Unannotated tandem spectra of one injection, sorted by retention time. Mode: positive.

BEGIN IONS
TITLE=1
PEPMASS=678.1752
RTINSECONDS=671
117.096 999
447.293 995
175.137 955
505.337 854
438.291 828
563.379 761
467.312 743
409.269 707
380.249 704
389.252 686
621.423 603
674.951 587
525.354 558
674.698 506
END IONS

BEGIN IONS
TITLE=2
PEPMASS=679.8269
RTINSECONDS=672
447.293 999
505.335 975
117.095 949
563.376 834
621.418 834
389.253 680
175.136 649
409.269 590
438.289 577
467.308 565
496.331 405
380.247 384
233.178 362
157.126 326
END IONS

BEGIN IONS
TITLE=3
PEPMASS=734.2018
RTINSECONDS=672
687.138 999
482.314 946
117.095 782
419.262 759
175.138 738
505.336 701
563.374 666
709.470 657
453.295 642
233.178 630
621.417 628
477.301 624
447.294 611
679.460 543
END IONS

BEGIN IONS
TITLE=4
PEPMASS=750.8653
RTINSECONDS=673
475.305 999
117.094 840
447.293 816
737.502 805
446.286 772
504.330 722
533.348 701
438.290 697
505.334 675
175.136 655
389.251 626
409.268 611
417.266 598
467.310 589
END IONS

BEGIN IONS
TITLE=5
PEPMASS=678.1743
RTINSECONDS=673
117.095 999
447.293 997
505.335 873
467.310 842
674.948 799
175.137 799
389.252 769
438.290 769
563.375 674
409.268 657
621.420 656
674.699 607
380.249 554
233.178 512
END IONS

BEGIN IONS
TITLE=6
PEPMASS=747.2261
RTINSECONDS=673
117.096 999
175.136 953
475.308 797
447.291 783
679.460 744
417.267 671
563.376 649
446.287 639
505.337 625
695.454 606
737.506 571
380.249 544
533.351 544
438.289 530
END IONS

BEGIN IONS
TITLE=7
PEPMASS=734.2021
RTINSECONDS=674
447.295 999
175.137 895
477.304 890
482.316 870
117.096 858
679.459 810
505.333 766
453.295 756
621.420 741
467.312 700
389.253 689
424.273 689
511.336 675
438.292 639
END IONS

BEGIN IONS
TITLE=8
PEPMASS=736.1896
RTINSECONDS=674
482.315 999
424.275 900
409.269 862
117.096 860
447.295 836
687.140 806
453.296 793
496.331 743
679.462 742
511.338 724
477.305 721
438.291 709
621.419 699
389.254 692
END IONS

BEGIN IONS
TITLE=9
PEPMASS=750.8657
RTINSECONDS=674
117.096 999
475.308 887
505.337 883
737.502 853
504.327 814
446.289 788
467.314 784
447.294 742
563.376 726
417.267 702
679.459 693
409.269 679
438.290 665
389.254 648
END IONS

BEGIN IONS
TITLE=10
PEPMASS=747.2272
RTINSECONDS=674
117.096 999
175.137 710
475.307 692
447.292 654
446.288 647
417.268 598
504.329 594
467.312 579
563.379 562
737.503 559
505.334 556
621.417 548
496.332 543
409.270 503
END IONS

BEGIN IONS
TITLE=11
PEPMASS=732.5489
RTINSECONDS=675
117.096 999
175.137 768
482.319 758
447.296 751
424.276 671
453.295 670
467.314 659
409.270 658
438.290 636
419.262 631
679.461 617
505.336 605
389.253 588
511.338 578
END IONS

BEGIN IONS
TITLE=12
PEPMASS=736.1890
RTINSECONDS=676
424.275 999
482.318 925
117.095 904
453.296 885
511.337 820
395.254 804
447.295 789
419.263 699
563.380 696
505.335 692
496.333 680
621.420 665
438.292 650
467.311 637
END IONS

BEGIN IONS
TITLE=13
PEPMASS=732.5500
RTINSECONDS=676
117.096 999
424.275 876
175.137 850
438.291 820
482.318 718
453.295 709
511.339 669
709.472 661
409.268 656
389.252 652
679.462 646
447.293 638
621.421 618
505.336 577
END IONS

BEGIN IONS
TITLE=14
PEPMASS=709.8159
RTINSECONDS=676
687.139 999
686.806 870
687.476 651
706.486 297
706.821 221
687.808 215
706.151 174
688.144 144
707.154 101
707.481 98
707.720 97
707.976 64
688.470 42
708.219 34
END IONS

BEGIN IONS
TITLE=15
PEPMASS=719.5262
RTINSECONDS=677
117.096 999
447.295 672
679.464 668
175.137 629
505.335 611
467.312 602
431.283 574
433.280 569
549.363 540
438.289 533
665.446 518
621.420 505
157.126 497
233.178 490
END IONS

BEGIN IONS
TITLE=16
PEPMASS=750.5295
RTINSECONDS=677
679.460 999
117.095 993
505.336 956
389.253 858
467.309 826
446.290 814
475.308 800
737.502 794
447.295 750
504.330 738
417.266 715
563.376 714
562.368 651
438.290 634
END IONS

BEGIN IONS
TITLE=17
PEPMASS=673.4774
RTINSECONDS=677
117.096 999
447.291 728
175.138 700
233.178 585
99.086 581
505.337 552
389.253 525
133.090 511
563.374 505
87.049 481
108.091 462
157.124 459
621.410 457
115.080 373
END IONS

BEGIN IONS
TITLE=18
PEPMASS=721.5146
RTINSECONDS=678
431.281 999
117.096 956
460.304 935
447.296 841
489.323 809
679.461 803
505.334 797
438.291 786
621.418 750
563.375 742
467.312 688
409.270 674
402.261 664
175.137 659
END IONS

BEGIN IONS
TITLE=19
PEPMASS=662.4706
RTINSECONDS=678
117.096 999
133.091 903
660.184 714
461.293 623
175.136 593
497.323 572
504.329 538
446.288 521
541.344 519
425.261 510
468.303 510
555.359 510
562.375 478
623.400 474
END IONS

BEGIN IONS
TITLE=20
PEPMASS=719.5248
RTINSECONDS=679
117.096 999
505.335 787
431.283 712
447.297 683
679.464 677
438.290 656
389.253 654
460.306 639
175.137 639
563.379 630
489.325 609
491.322 603
549.361 589
233.179 528
END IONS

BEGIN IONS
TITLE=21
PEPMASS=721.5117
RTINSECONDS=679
467.310 999
409.270 997
117.096 927
447.296 905
489.327 814
431.284 811
433.280 804
438.291 800
460.307 798
621.419 767
389.254 736
402.263 706
505.337 703
491.319 680
END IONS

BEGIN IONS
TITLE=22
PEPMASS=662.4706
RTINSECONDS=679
117.097 999
175.137 449
591.390 446
533.351 437
660.194 426
497.322 425
504.328 425
511.338 406
468.297 384
388.246 368
490.320 363
435.263 356
548.357 351
439.278 325
END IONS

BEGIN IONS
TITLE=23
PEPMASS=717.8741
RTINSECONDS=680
175.137 999
431.282 936
460.305 917
117.096 875
447.294 848
489.323 840
438.290 828
433.279 817
467.313 791
505.335 789
679.463 784
402.264 772
389.254 742
409.269 728
END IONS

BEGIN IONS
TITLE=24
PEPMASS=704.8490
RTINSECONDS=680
701.814 999
702.152 691
701.482 668
447.295 650
563.380 532
679.463 530
687.137 529
438.292 528
117.095 523
409.270 514
621.420 513
686.803 513
505.338 482
496.333 457
END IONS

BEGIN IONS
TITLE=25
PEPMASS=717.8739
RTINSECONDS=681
117.096 999
447.295 852
460.303 844
433.281 822
431.283 792
679.461 735
175.137 733
438.292 710
491.321 693
505.335 692
467.311 691
489.325 673
402.262 668
389.255 660
END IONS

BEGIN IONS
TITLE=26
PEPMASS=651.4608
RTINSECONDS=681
649.433 999
117.096 832
482.316 776
540.362 727
447.292 674
497.319 671
519.331 653
468.306 646
424.270 641
461.296 630
606.397 622
417.267 602
562.875 599
577.380 586
END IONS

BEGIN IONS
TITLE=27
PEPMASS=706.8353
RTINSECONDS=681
438.292 999
447.295 795
467.312 773
496.334 767
686.806 725
409.270 720
679.462 709
505.337 589
389.253 585
621.419 558
438.793 557
687.140 553
525.353 534
467.815 523
END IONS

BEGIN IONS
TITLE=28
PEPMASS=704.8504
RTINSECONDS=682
447.295 999
621.421 933
505.337 836
409.271 801
679.463 794
117.096 782
467.311 780
563.377 773
438.291 732
496.333 661
389.255 657
175.137 646
380.250 621
701.818 614
END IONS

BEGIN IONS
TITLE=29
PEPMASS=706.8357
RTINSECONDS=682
467.312 999
438.291 932
447.295 918
409.271 875
679.464 816
621.422 790
496.332 786
505.338 663
380.249 640
389.253 639
563.378 570
525.354 543
117.096 510
467.817 472
END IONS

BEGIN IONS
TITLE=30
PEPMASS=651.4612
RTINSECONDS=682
446.289 999
117.096 941
648.435 727
526.346 712
395.253 700
417.270 662
511.342 662
177.115 640
649.423 626
115.080 600
388.250 592
533.355 588
363.201 576
417.773 552
END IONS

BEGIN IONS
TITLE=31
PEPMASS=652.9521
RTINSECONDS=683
651.446 999
117.096 797
540.357 613
419.264 595
424.276 589
468.302 585
482.320 580
526.348 568
497.325 555
504.330 545
490.319 503
649.427 501
460.301 464
374.235 463
END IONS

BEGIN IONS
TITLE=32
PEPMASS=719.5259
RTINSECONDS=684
447.296 999
117.096 985
431.283 918
460.306 804
409.271 798
175.137 777
438.291 770
433.280 758
679.462 721
621.421 716
518.349 704
563.379 702
505.337 693
467.314 683
END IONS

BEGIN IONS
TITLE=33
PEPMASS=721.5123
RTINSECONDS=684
460.305 999
438.292 862
431.281 841
447.294 809
409.271 795
467.313 769
489.326 769
117.096 735
679.466 669
621.419 663
402.263 638
496.332 630
380.251 608
518.346 593
END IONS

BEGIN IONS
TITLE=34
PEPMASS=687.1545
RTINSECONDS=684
447.294 999
438.290 951
389.254 818
467.312 768
679.461 757
621.423 713
409.271 690
685.457 681
496.333 615
505.337 586
117.096 537
563.378 509
438.795 431
525.354 429
END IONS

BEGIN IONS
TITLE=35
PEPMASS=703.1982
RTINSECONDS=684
447.295 999
438.291 877
505.336 876
679.463 875
467.313 834
389.254 752
409.271 742
621.420 728
496.333 727
563.379 655
380.249 575
117.096 567
525.355 467
175.137 466
END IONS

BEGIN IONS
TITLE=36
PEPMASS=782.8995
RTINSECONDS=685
117.096 999
175.137 905
157.127 744
438.293 634
526.348 590
439.283 570
737.509 513
409.273 505
99.085 469
468.304 468
496.334 442
555.368 425
505.335 411
621.420 407
END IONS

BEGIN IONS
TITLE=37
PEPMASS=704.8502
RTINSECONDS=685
447.295 999
438.291 932
505.338 905
679.463 886
621.421 858
467.312 850
496.333 831
409.270 815
563.379 755
389.254 746
117.095 640
380.250 585
175.137 532
525.353 519
END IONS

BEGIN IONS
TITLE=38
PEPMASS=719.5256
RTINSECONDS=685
117.096 999
447.297 897
175.137 879
467.311 838
489.325 831
621.419 823
438.291 814
665.448 809
431.283 776
505.334 761
460.303 747
679.463 745
518.346 743
491.322 723
END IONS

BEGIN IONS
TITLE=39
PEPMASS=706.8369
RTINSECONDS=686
467.313 999
438.292 883
447.296 820
409.269 795
496.334 742
679.465 742
505.337 719
621.421 676
380.249 647
389.255 606
525.354 594
563.377 520
438.794 493
117.095 466
END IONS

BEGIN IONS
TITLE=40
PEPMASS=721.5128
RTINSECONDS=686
438.291 999
431.284 931
489.324 898
402.261 889
433.280 814
117.096 806
496.334 795
447.297 794
467.312 781
679.465 779
460.304 749
409.269 741
621.420 687
505.336 683
END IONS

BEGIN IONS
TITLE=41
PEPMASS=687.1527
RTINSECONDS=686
685.451 999
621.417 897
467.311 887
438.292 870
117.095 840
389.253 779
496.331 762
679.464 753
409.270 742
447.295 658
505.341 656
380.250 654
525.353 586
175.139 552
END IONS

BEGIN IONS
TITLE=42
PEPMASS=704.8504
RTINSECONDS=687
447.295 999
621.420 845
438.291 837
505.336 832
679.461 827
467.311 789
563.378 769
389.253 718
409.270 715
496.334 645
117.096 599
380.249 553
525.354 523
175.137 474
END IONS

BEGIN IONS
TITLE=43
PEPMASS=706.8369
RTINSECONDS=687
438.291 999
467.311 995
447.295 931
409.269 893
496.333 831
679.462 793
389.253 767
505.337 758
621.420 683
525.354 625
563.378 608
380.249 595
117.096 560
438.792 511
END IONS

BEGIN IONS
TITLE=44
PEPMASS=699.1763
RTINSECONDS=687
505.336 999
447.297 950
175.137 868
117.096 845
679.463 822
563.378 800
438.291 765
621.421 691
389.253 664
467.312 603
409.272 561
496.331 464
233.179 458
525.354 425
END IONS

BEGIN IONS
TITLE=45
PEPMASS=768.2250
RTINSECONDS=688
117.096 999
175.137 725
475.312 706
563.372 633
157.127 570
447.297 551
505.336 540
737.503 511
504.332 504
679.465 492
417.266 449
496.335 445
467.310 444
446.284 435
END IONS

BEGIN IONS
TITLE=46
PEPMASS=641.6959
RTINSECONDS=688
133.090 999
460.299 910
395.253 898
447.294 858
540.351 701
424.275 622
504.328 605
439.287 600
409.273 595
489.320 578
453.299 559
584.388 554
402.261 536
117.093 519
END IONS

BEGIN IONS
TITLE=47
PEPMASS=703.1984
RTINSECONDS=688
467.310 999
447.294 981
679.460 958
438.290 946
409.270 885
621.418 838
505.336 813
389.252 767
563.377 733
496.331 725
380.247 589
525.353 582
117.096 558
467.812 503
END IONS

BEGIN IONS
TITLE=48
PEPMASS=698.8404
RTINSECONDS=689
447.294 999
505.336 900
117.095 849
563.378 838
389.254 705
621.418 683
175.137 681
679.462 616
438.289 568
467.311 507
496.331 488
409.269 469
380.247 453
233.177 451
END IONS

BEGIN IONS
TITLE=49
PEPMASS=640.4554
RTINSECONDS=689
117.095 999
424.272 906
460.301 803
438.288 783
554.377 748
133.092 690
389.244 690
505.326 690
563.361 690
518.340 642
89.064 635
581.353 615
447.291 609
409.266 606
END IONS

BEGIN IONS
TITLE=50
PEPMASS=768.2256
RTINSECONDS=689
117.096 999
175.136 769
447.295 676
438.286 628
157.127 618
446.285 591
737.504 583
563.374 566
505.335 537
475.309 530
679.464 510
562.371 505
621.416 490
388.246 480
END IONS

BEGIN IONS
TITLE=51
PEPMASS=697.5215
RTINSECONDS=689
117.095 999
447.294 935
505.337 820
563.378 733
175.136 675
679.462 648
438.291 647
409.269 624
496.331 612
467.307 610
621.416 516
389.252 499
233.177 493
525.351 368
END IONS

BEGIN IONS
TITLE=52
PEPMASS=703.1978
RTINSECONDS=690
447.294 999
438.290 970
679.460 945
467.310 920
409.269 788
505.335 762
496.332 752
621.417 751
389.253 729
563.377 695
117.096 550
380.249 548
525.353 521
175.137 481
END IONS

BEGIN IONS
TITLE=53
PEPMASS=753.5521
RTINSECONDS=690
706.484 999
706.150 892
117.095 747
706.820 667
511.337 592
737.500 547
621.420 502
447.293 501
482.319 488
453.296 485
563.376 477
709.478 471
505.335 467
175.137 458
END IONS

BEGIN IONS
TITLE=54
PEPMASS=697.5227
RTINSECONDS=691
175.137 999
447.294 913
438.292 902
467.312 857
389.253 855
409.269 850
117.096 794
505.333 790
496.332 730
621.417 669
380.250 637
679.463 624
563.375 559
233.177 481
END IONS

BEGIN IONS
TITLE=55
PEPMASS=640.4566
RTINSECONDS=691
467.311 999
496.331 942
447.291 862
438.285 847
409.268 776
489.329 732
117.095 691
460.304 600
621.419 581
496.833 578
505.330 567
99.085 545
233.178 534
563.364 531
END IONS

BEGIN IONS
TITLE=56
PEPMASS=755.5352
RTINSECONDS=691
706.490 999
706.151 953
117.095 826
706.822 686
482.317 685
737.503 627
424.274 600
453.297 594
496.331 580
409.269 534
447.297 512
511.337 512
395.253 501
467.309 492
END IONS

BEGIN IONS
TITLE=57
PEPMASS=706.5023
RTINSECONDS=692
438.290 999
467.310 976
447.294 882
409.269 857
679.461 841
621.419 781
505.335 740
496.332 737
389.253 678
563.377 659
525.352 590
380.249 583
117.095 524
438.791 454
END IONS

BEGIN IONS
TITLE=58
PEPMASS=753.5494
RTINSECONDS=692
706.488 999
117.096 892
706.152 783
175.137 679
737.503 634
447.294 629
453.294 603
679.460 593
409.270 586
706.819 577
511.338 547
233.179 545
482.316 543
467.310 538
END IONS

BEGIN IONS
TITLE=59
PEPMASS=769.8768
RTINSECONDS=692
475.312 999
505.335 854
417.268 712
389.253 710
679.460 697
562.373 666
117.096 661
409.269 647
446.287 614
438.291 610
737.501 605
447.297 595
175.136 582
533.347 579
END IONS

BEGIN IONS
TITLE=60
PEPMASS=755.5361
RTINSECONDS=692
424.272 999
706.487 930
117.096 860
409.271 808
511.337 772
453.294 705
482.317 687
496.334 671
447.296 641
706.821 635
389.253 625
737.500 622
540.359 610
438.288 586
END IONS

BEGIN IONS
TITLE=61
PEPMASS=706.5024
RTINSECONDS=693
438.290 999
467.311 929
447.293 927
679.459 897
409.269 803
496.330 783
621.418 747
505.335 731
389.251 706
563.376 689
380.248 685
525.351 629
467.811 570
117.095 549
END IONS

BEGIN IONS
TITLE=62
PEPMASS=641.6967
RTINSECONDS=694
639.401 999
467.312 935
496.330 919
438.292 875
447.286 752
389.254 734
554.367 656
117.095 642
525.353 622
534.336 553
505.323 542
563.372 479
581.344 473
409.272 463
END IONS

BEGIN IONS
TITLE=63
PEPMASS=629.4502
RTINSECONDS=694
467.311 999
438.288 760
496.330 546
483.309 543
525.355 531
431.280 526
396.243 497
541.348 497
175.136 451
133.091 431
421.236 421
424.279 414
117.095 385
525.845 378
END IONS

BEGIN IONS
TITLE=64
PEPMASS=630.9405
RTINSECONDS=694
467.312 999
460.304 790
409.271 779
525.346 779
496.333 638
547.362 629
438.288 622
595.366 555
425.264 543
483.299 512
489.329 505
431.280 494
496.830 480
373.235 456
END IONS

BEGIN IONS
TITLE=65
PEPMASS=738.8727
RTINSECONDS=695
117.095 999
438.292 726
679.459 681
431.277 677
723.482 636
460.301 628
175.137 608
447.292 572
621.411 529
505.330 521
518.339 484
607.398 484
389.251 482
735.835 462
END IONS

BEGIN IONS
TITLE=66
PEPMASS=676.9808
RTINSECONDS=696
461.288 999
117.096 912
533.347 877
446.283 867
674.451 840
475.306 774
175.136 676
453.297 663
490.308 661
674.961 661
519.326 647
410.257 608
99.083 605
505.332 602
END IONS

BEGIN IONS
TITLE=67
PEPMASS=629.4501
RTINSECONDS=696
467.309 999
438.285 789
409.269 779
518.341 688
525.343 628
467.811 594
541.345 568
313.202 539
547.356 535
447.297 532
496.330 514
541.846 511
402.259 509
460.298 506
END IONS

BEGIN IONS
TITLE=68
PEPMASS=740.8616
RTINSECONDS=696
460.301 999
431.280 969
117.095 935
402.259 912
438.290 886
737.500 870
496.331 790
467.309 775
665.440 772
489.321 758
409.267 756
489.821 706
433.276 657
380.248 653
END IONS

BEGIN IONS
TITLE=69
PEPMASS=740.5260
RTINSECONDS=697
467.311 999
460.303 980
518.343 897
447.295 859
402.262 757
431.286 756
505.338 727
433.277 694
117.096 681
438.291 663
496.331 638
380.249 615
737.505 613
175.136 605
END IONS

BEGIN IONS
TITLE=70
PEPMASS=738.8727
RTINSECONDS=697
117.095 999
175.137 899
460.301 836
431.282 779
723.489 749
438.290 747
447.293 735
402.262 731
491.322 713
233.178 712
505.335 711
157.125 703
679.460 680
409.269 652
END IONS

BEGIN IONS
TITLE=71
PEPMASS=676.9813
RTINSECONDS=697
117.096 999
599.393 727
157.127 716
540.356 704
99.086 699
497.324 683
475.307 606
175.137 574
482.310 544
87.050 530
447.290 518
405.248 504
547.361 497
605.410 495
END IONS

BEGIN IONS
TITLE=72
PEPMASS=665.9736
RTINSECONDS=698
663.438 999
117.095 901
663.691 680
439.281 621
512.326 553
663.941 543
497.323 510
226.953 504
490.316 493
555.365 478
662.943 476
468.305 449
175.138 439
548.354 412
END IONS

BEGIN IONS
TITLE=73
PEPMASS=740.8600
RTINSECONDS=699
431.285 999
460.304 934
438.290 846
489.325 813
117.096 807
409.273 785
737.507 784
433.280 770
518.346 748
467.314 739
447.298 683
496.333 635
402.263 610
723.488 600
END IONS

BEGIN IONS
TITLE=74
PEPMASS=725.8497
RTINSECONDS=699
706.490 999
706.155 891
467.313 885
438.291 857
447.294 808
409.271 759
679.462 732
496.332 666
621.422 651
380.248 647
505.338 620
389.257 616
563.378 602
117.096 564
END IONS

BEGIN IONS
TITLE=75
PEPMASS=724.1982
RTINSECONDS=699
721.162 999
438.293 824
467.311 761
496.335 718
447.296 692
505.340 666
706.154 632
117.095 614
679.461 613
621.421 606
389.253 602
525.354 526
175.138 496
720.830 476
END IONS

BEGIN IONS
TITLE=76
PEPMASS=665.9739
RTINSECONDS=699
663.446 999
417.269 642
133.091 612
117.096 604
381.241 473
461.297 451
482.319 429
526.348 389
519.337 382
577.383 376
562.877 351
446.293 345
453.286 344
554.375 340
END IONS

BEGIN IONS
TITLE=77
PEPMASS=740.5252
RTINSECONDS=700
467.313 999
489.324 929
737.506 889
409.270 798
117.096 784
518.347 773
447.295 772
496.333 768
431.283 762
460.302 757
402.265 737
438.290 723
505.337 679
433.279 667
END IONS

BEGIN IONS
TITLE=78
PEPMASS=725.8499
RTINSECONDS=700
467.313 999
438.291 981
409.272 834
447.296 747
525.354 743
380.250 729
496.334 726
679.462 679
505.336 674
389.253 668
117.095 623
621.420 553
706.488 531
496.835 494
END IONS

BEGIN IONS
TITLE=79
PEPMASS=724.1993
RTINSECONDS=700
467.313 999
679.461 951
438.291 943
505.338 899
447.296 895
389.253 844
496.333 816
563.378 813
621.419 807
117.096 751
525.355 636
175.137 621
409.271 621
380.250 557
END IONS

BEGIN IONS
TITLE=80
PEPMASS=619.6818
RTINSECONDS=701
438.289 999
496.334 945
617.399 784
377.224 776
490.312 746
525.362 730
467.315 692
554.871 673
554.382 615
489.330 600
374.235 596
548.360 596
583.399 596
547.369 592
END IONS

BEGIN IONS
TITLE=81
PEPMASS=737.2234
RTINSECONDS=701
460.304 999
117.095 976
438.292 976
489.323 970
467.313 963
402.263 906
447.293 849
723.489 833
431.283 807
175.138 796
496.332 788
409.272 759
505.336 749
389.253 729
END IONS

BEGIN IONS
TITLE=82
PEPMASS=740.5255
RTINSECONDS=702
460.304 999
467.312 990
489.324 911
438.292 894
409.270 860
117.096 833
723.489 821
447.296 800
496.332 793
431.282 789
518.346 767
737.504 763
505.337 761
621.417 728
END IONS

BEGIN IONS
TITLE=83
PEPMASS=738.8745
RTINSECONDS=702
467.313 999
431.283 967
117.096 917
460.305 867
723.492 840
489.322 820
447.296 810
433.282 806
175.137 772
496.335 765
438.290 740
679.463 698
409.271 685
518.346 681
END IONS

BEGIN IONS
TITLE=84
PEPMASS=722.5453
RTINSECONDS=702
467.313 999
438.292 982
409.271 914
447.294 850
679.461 760
496.333 679
505.336 644
621.421 639
380.251 557
389.253 542
117.096 536
525.353 518
563.378 512
175.137 503
END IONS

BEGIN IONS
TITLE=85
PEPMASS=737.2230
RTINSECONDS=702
438.290 999
460.303 949
431.286 899
518.348 882
467.313 866
409.272 847
447.295 833
117.096 816
723.486 803
547.367 765
496.331 748
489.325 733
402.263 720
679.462 696
END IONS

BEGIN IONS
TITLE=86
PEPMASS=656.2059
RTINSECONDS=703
446.286 999
526.342 901
133.091 877
540.365 842
555.368 842
157.128 834
453.296 829
468.306 813
475.311 808
533.353 802
482.321 794
395.253 786
439.278 672
417.269 659
END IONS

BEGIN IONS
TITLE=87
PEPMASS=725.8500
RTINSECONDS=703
409.271 999
438.291 994
467.313 924
447.295 860
496.333 793
505.337 711
679.463 699
380.249 668
525.354 627
621.420 621
389.253 616
563.380 576
467.814 544
117.096 517
END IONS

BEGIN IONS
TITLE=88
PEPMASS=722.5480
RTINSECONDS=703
467.312 999
409.271 966
438.290 954
447.295 910
496.333 856
679.461 856
621.419 808
505.337 722
389.255 707
563.380 697
525.354 693
380.249 611
554.378 525
117.096 519
END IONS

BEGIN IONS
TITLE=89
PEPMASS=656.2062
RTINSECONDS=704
468.299 999
117.096 953
395.254 858
388.245 842
497.319 752
540.361 665
439.283 660
598.899 642
175.138 617
533.359 611
453.296 599
482.316 596
461.296 593
405.245 583
END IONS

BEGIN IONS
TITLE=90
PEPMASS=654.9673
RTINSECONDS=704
651.435 999
424.275 934
512.336 879
504.331 865
652.439 849
175.138 830
446.291 797
526.343 761
497.324 745
540.360 739
519.333 732
410.258 716
453.295 709
403.254 697
END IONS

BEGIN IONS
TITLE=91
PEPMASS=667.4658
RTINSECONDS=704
665.956 999
496.332 740
226.956 541
117.096 478
431.285 449
525.356 444
554.377 414
467.813 406
409.268 395
518.346 383
417.267 379
505.328 353
467.304 349
583.395 349
END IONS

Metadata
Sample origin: Mus musculus
Mass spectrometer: impact
This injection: latitude and longitude as deposited: 32.84 N, 117.26 W; infection phase: post; method: LC-MS C18 positive ESI, maXis Impact; treatment: uninfected control; health: healthy; material: feces; extract: 50% methanol; time: day 3 post-infection
